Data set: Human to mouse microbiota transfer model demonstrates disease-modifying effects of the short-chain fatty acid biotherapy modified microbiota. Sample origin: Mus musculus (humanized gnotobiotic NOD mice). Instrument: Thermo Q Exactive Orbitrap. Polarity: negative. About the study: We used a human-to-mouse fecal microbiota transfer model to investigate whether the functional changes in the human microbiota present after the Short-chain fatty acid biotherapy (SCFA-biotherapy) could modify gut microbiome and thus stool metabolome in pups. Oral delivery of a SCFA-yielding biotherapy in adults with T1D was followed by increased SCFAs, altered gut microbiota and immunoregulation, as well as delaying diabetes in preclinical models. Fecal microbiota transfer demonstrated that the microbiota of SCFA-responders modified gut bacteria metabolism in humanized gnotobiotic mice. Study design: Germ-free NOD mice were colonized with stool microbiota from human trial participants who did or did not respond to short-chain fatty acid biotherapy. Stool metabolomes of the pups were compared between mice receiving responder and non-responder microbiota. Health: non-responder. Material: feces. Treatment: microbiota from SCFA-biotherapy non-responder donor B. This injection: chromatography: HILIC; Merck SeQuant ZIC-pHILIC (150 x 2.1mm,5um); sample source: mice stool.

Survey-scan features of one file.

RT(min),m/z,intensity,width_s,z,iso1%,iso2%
5.81,379.123,3.6e5,17,-,-,-
5.81,303.072,3.6e5,64,-,-,-
5.81,309.062,3.4e5,45,-,-,-
5.81,379.150,3.3e5,8,-,-,-
5.81,404.134,3.3e5,6,-,-,-
5.81,271.131,3.3e5,15,-,-,-
5.81,343.151,3.3e5,12,-,-,-
5.83,237.040,2.6e6,31,1,13,-
5.83,361.223,1.3e6,11,-,-,-
5.83,179.035,1.2e6,75,-,-,-
5.83,517.317,1.1e6,13,1,36,-
5.83,259.083,9.1e5,34,-,-,-
5.83,226.108,5.1e5,11,-,-,-
5.83,164.035,4.9e5,19,-,-,-
5.83,298.142,4.9e5,15,-,-,-
5.83,266.067,4.4e5,32,-,-,-
5.83,202.108,4.3e5,21,-,-,-
5.83,381.228,4.1e5,18,-,-,-
5.83,206.082,4.0e5,9,-,-,-
5.83,216.033,3.9e5,25,-,-,-
5.83,232.119,3.7e5,16,-,-,-
5.83,254.066,3.7e5,36,-,-,-
5.83,215.104,3.7e5,19,-,-,-
5.83,239.093,3.4e5,42,-,-,-
5.83,450.224,3.4e5,4,-,-,-
5.83,155.071,3.3e5,14,-,-,-
5.83,138.056,3.3e5,52,-,-,-
5.83,199.098,3.3e5,18,-,-,-
5.83,344.181,3.2e5,11,-,-,-
5.83,229.145,3.2e5,15,-,-,-
5.84,295.082,2.6e6,15,1,13,-
5.84,190.054,2.2e6,57,-,-,-
5.84,253.070,2.2e6,78,-,-,-
5.84,258.155,2.0e6,11,2,46,-
5.84,131.071,2.0e6,10,-,-,-
5.84,256.118,1.5e6,82,-,-,-
5.84,187.061,1.5e6,45,-,-,-
5.84,293.151,1.5e6,13,-,-,-
5.84,135.045,1.4e6,31,-,-,-
5.84,353.172,1.1e6,8,-,-,-
5.84,393.166,1.1e6,11,-,-,-
5.84,324.108,8.0e5,32,-,-,-
5.84,313.093,7.7e5,30,-,-,-
5.84,143.071,7.0e5,62,-,-,-
5.84,247.119,6.4e5,71,-,-,-
5.84,167.997,6.2e5,16,-,-,-
5.84,195.066,5.7e5,30,-,-,-
5.84,257.139,5.0e5,9,-,-,-
5.84,485.221,4.7e5,18,-,-,-
5.84,193.051,4.5e5,38,-,-,-
5.84,207.067,4.3e5,53,-,-,-
5.84,275.078,4.3e5,22,-,-,-
5.84,273.146,4.2e5,10,-,-,-
5.84,229.108,3.7e5,15,-,-,-
5.84,127.076,3.6e5,15,-,-,-
5.84,172.098,3.5e5,6,-,-,-
5.84,320.078,3.4e5,12,-,-,-
5.84,242.066,3.4e5,51,-,-,-
5.84,188.093,3.3e5,102,-,-,-
5.86,395.098,2.4e6,95,1,21,-
5.86,378.119,2.2e6,23,-,-,-
5.86,215.049,1.5e6,27,-,-,-
5.86,210.077,9.5e5,68,-,-,-
5.86,322.129,5.9e5,14,-,-,-
5.86,365.135,5.4e5,15,-,-,-
5.86,262.072,5.3e5,30,-,-,-
5.86,315.144,5.1e5,17,-,-,-
5.86,153.019,4.6e5,79,-,-,-
5.86,180.066,4.4e5,34,-,-,-
5.86,137.061,4.4e5,26,-,-,-
5.86,368.135,4.3e5,21,-,-,-
5.86,223.109,4.0e5,54,-,-,-
5.86,248.058,3.8e5,23,-,-,-
5.86,164.072,3.7e5,13,-,-,-
5.86,215.093,3.7e5,16,-,-,-
5.86,300.109,3.7e5,16,-,-,-
5.86,205.072,3.3e5,17,-,-,-
5.87,165.056,2.0e6,34,-,-,-
5.87,304.134,1.1e6,15,-,-,-
5.87,341.088,1.0e6,39,-,-,-
5.87,217.108,7.2e5,23,-,-,-
5.87,230.103,4.9e5,71,-,-,-
5.87,354.119,4.2e5,44,-,-,-
5.87,396.129,3.9e5,25,-,-,-
5.87,124.040,3.8e5,100,-,-,-
5.87,200.056,3.5e5,20,-,-,-
5.87,184.098,3.4e5,9,-,-,-
5.87,212.056,3.3e5,44,-,-,-
5.87,272.161,3.2e5,24,-,-,-
5.89,215.140,9.3e5,14,-,-,-
5.89,315.072,5.1e5,26,-,-,-
5.89,153.056,4.3e5,35,-,-,-
5.89,298.093,4.0e5,28,-,-,-
5.89,197.082,3.8e5,24,-,-,-
5.89,331.151,3.5e5,38,-,-,-
5.89,340.104,3.5e5,39,-,-,-
5.89,521.129,3.3e5,17,-,-,-
5.90,241.083,1.0e6,16,-,-,-
5.90,181.050,6.2e5,34,-,-,-
5.90,271.071,5.0e5,50,-,-,-
5.90,235.109,3.9e5,24,-,-,-
5.90,320.134,3.7e5,23,-,-,-
5.90,322.143,3.7e5,7,-,-,-
5.92,201.124,2.2e6,60,-,-,-
5.92,287.150,2.1e6,62,1,30,-
5.92,186.077,1.5e6,20,-,-,-
5.92,343.103,1.4e6,45,-,-,-
5.92,267.123,1.3e6,55,-,-,-
5.92,240.060,6.3e5,60,-,-,-
5.92,247.082,4.5e5,25,-,-,-
5.92,191.057,3.6e5,18,-,-,-
5.92,233.093,3.4e5,23,-,-,-
5.94,245.067,1.7e6,45,-,-,-
5.94,231.135,1.4e6,102,-,-,-
5.95,149.028,1.1e6,45,-,-,-
5.95,310.092,9.8e5,87,-,-,-
5.95,250.108,4.0e5,27,-,-,-
5.95,290.124,3.5e5,20,-,-,-
5.97,159.066,5.4e5,47,-,-,-
5.97,121.058,3.2e5,5,-,-,-
6.00,267.030,1.6e6,76,-,-,-
6.00,243.124,6.2e5,39,-,-,-
6.01,315.124,1.9e6,62,1,25,-
6.01,380.134,6.7e5,53,-,-,-
6.04,311.104,4.0e5,25,-,-,-
6.07,305.044,4.0e5,46,-,-,-
6.09,144.045,5.3e5,70,-,-,-
6.09,188.035,4.6e5,33,-,-,-
6.09,245.114,3.3e5,33,-,-,-
6.12,96.970,3.2e5,52,-,-,-
6.15,121.029,1.8e6,45,1,10,-
6.30,282.061,3.8e5,39,-,-,-
6.40,144.975,9.8e5,141,-,-,-
6.42,222.992,3.6e5,61,-,-,-
6.50,100.985,2.0e6,151,-,-,-
6.63,122.967,3.3e5,93,-,-,-
6.76,94.980,1.4e6,29,-,-,-
6.83,353.049,7.1e5,83,-,-,-
6.83,176.039,3.6e5,87,-,-,-
7.00,106.041,1.2e6,4,-,-,-
7.02,108.996,4.4e5,80,-,-,-
7.02,322.116,3.7e5,17,-,-,-
7.03,87.045,2.4e6,5,-,-,-
7.05,524.299,3.4e5,29,-,-,-
7.08,106.041,1.5e6,4,-,-,-
7.15,496.268,4.8e5,30,-,-,-
7.17,283.141,2.7e6,22,-,-,-
7.18,94.980,1.5e6,11,-,-,-
7.18,109.041,5.4e5,6,-,-,-
7.20,87.045,3.1e6,12,-,-,-
7.22,150.989,3.3e5,43,-,-,-
7.28,283.639,6.4e5,22,-,-,-
7.29,135.971,1.9e6,24,-,-,-
7.34,571.288,4.0e5,27,-,-,-
7.35,227.201,1.6e6,70,-,-,-
7.37,283.264,1.3e6,74,1,23,-
7.38,482.252,1.2e6,24,1,23,-
7.38,143.108,6.9e5,35,-,-,-
7.38,217.119,3.5e5,72,-,-,-
7.38,161.046,3.4e5,9,-,-,-
7.41,155.108,5.9e5,14,-,-,-
7.43,199.170,4.5e5,34,-,-,-
7.43,157.123,4.2e5,39,-,-,-
7.45,94.980,1.6e6,22,-,-,-
7.46,122.025,3.5e5,45,-,-,-
7.48,485.327,9.0e5,35,-,-,-
7.49,323.626,3.2e6,22,-,-,-
7.49,440.268,4.1e5,11,-,-,-
7.51,316.135,1.9e6,12,-,-,-
7.51,487.305,9.0e5,15,-,-,-
7.51,330.113,7.0e5,14,-,-,-
7.51,526.178,3.9e5,6,-,-,-
7.52,293.176,2.6e6,49,1,21,-
7.52,514.327,2.0e6,18,1,24,-
7.52,180.038,7.0e5,5,-,-,-
7.52,635.416,3.7e5,6,-,-,-
7.54,455.101,1.4e6,8,-,-,-
7.54,330.134,1.2e6,6,-,-,-
7.54,221.067,6.1e5,5,-,-,-
7.55,114.936,3.2e6,12,-,-,-
7.55,171.103,2.8e6,15,-,-,-
7.55,304.117,2.7e6,12,2,38,-
7.55,116.934,2.0e6,8,-,-,-
7.55,499.306,1.7e6,6,-,-,-
7.55,268.141,1.5e6,6,-,-,-
7.55,619.298,1.1e6,5,-,-,-
7.55,415.185,7.7e5,4,-,-,-
7.55,316.166,6.1e5,4,-,-,-
7.57,297.146,2.4e6,10,-,-,-
7.57,331.624,2.2e6,8,2,43,-
7.57,232.060,2.2e6,5,-,-,-
7.57,409.190,1.7e6,4,-,-,-
7.57,295.155,1.7e6,7,-,-,-
7.57,611.256,1.5e6,4,-,-,-
7.57,941.509,1.5e6,5,-,-,-
7.57,275.131,1.2e6,5,-,-,-
7.57,248.092,1.1e6,5,-,-,-
7.57,181.992,9.1e5,5,-,-,-
7.57,115.076,9.0e5,6,-,-,-
7.57,495.198,8.8e5,5,-,-,-
